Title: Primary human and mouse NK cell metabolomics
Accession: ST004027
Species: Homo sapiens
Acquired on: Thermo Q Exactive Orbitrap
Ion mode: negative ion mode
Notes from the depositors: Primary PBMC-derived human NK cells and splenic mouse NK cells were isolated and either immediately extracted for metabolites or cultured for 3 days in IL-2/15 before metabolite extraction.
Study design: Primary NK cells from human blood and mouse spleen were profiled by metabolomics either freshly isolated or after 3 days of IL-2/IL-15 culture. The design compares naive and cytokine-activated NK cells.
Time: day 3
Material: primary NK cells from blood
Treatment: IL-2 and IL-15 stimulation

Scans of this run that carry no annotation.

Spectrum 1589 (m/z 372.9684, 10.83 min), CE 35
M/Z	Abundance
85.0278	84
111.0071	999
129.0177	45
136.9864	27
154.9967	102
155.0141	72
173.0078	22
198.9528	156
199.0038	45

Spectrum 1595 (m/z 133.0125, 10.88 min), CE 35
M/Z	Abundance
71.0122	410
72.9917	95
87.0070	20
89.0228	91
115.0020	999
133.0125	460

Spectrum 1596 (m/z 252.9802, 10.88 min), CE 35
M/Z	Abundance
78.9698	26
89.9795	29
100.8544	22
126.9870	509
141.0022	52
143.0186	61
166.9794	171
168.9975	71
180.9954	45
184.9776	106
202.9868	30
208.9902	999
226.9893	203
252.9799	27

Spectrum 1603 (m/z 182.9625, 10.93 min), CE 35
M/Z	Abundance
55.6648	84
56.4345	72
60.8392	71
63.4455	84
76.9896	114
80.1275	78
112.9595	999
126.3341	86

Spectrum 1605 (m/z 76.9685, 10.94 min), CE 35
M/Z	Abundance
59.9657	6
76.9684	999

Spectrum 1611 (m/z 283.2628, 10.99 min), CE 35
M/Z	Abundance
51.4147	24
55.3412	22
63.4954	23
63.8761	22
78.1436	22
78.5839	24
106.2520	24
129.7753	24
224.6034	32
232.6240	26
283.2628	999

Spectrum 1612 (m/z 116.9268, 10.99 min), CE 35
M/Z	Abundance
73.0279	260
74.9921	19
87.0786	17
90.9320	18
90.9695	52
99.0074	20
99.0134	16
99.0265	18
99.9242	167
108.9549	15
116.9268	999

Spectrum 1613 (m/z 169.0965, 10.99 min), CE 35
M/Z	Abundance
59.0123	36
74.9920	62
87.0072	307
108.1467	32
115.0231	43
117.0031	50
124.0230	29
124.0317	29
125.0078	324
125.0954	43
126.9871	999
140.0701	32
141.9740	96
143.0183	99
153.8143	31
169.0968	524

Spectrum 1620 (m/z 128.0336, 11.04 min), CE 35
M/Z	Abundance
82.0281	30
128.0337	999

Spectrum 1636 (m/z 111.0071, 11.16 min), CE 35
M/Z	Abundance
67.0174	475
83.0122	49
85.0278	11
111.0071	999

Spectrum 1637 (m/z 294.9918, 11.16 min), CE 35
M/Z	Abundance
85.0277	39
111.0071	999
129.0179	48
136.9862	82
138.9858	62
154.9971	140
155.0140	24
199.0039	105
294.9926	41

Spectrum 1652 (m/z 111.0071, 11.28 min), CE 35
M/Z	Abundance
50.9653	133
68.9941	999
85.0277	326
90.0666	158
100.9832	148

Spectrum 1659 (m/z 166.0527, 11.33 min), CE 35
M/Z	Abundance
79.9557	357
80.9635	30
166.0526	999

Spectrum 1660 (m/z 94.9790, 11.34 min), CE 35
M/Z	Abundance
76.9684	999
94.9790	497

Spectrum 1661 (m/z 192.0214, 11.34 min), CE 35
M/Z	Abundance
57.0331	21
73.0276	21
85.0278	105
86.0313	247
87.0071	292
88.0105	301
111.0070	254
112.0104	999
118.0207	27
130.0209	83
156.0003	50
174.0108	50
192.0216	86

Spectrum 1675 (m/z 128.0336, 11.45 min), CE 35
M/Z	Abundance
78.6184	17
79.9556	25
82.0280	39
91.1687	29
98.5643	18
104.3127	18
122.3557	19
126.1777	17
128.0336	999

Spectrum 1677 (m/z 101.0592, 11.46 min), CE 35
M/Z	Abundance
56.9942	36
57.0331	27
60.9913	19
71.0121	48
73.0280	31
74.9922	241
101.0592	999

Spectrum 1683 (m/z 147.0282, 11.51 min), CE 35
M/Z	Abundance
85.0276	772
87.0069	999
102.0028	317
113.0418	350
128.9844	368
129.0174	804
137.8532	355
147.0278	973

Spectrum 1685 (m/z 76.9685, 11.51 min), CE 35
M/Z	Abundance
75.9607	61
76.9684	999
76.9897	8

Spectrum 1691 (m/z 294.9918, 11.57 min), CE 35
M/Z	Abundance
85.0274	31
111.0070	999
117.1587	21
129.0177	29
136.9861	55
138.9859	47
154.9972	103
155.0141	30
159.8019	23
188.9378	111
199.0039	45
206.9478	33
243.7809	21
268.0671	21
294.9916	57

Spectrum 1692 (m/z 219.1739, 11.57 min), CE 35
M/Z	Abundance
79.0830	9
89.1144	10
96.9581	10
219.1739	999

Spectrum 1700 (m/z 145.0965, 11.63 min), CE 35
M/Z	Abundance
97.0754	5
101.0589	6
126.9870	7
127.0495	7
145.0965	999

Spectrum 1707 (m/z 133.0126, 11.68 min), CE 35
M/Z	Abundance
71.0122	409
72.9915	96
89.0228	83
115.0019	999
115.9189	25
133.0125	368

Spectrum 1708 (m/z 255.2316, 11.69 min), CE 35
M/Z	Abundance
78.9572	53
84.9601	18
104.8910	13
134.9345	16
189.9117	14
192.9893	17
236.9039	26
237.8535	18
255.2315	999

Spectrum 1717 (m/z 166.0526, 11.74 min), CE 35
M/Z	Abundance
79.9557	343
80.9635	30
166.0526	999

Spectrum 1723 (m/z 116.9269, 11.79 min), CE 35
M/Z	Abundance
73.0280	33
99.9241	219
116.9269	999

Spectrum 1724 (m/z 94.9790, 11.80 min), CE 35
M/Z	Abundance
76.9684	999
94.9790	497

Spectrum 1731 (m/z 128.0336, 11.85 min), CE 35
M/Z	Abundance
50.0433	15
79.9556	59
82.0280	39
86.0225	19
128.0337	999

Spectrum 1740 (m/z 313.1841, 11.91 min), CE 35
M/Z	Abundance
145.0965	999

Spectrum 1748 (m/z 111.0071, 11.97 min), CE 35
M/Z	Abundance
67.0173	374
83.0121	44
111.0070	999
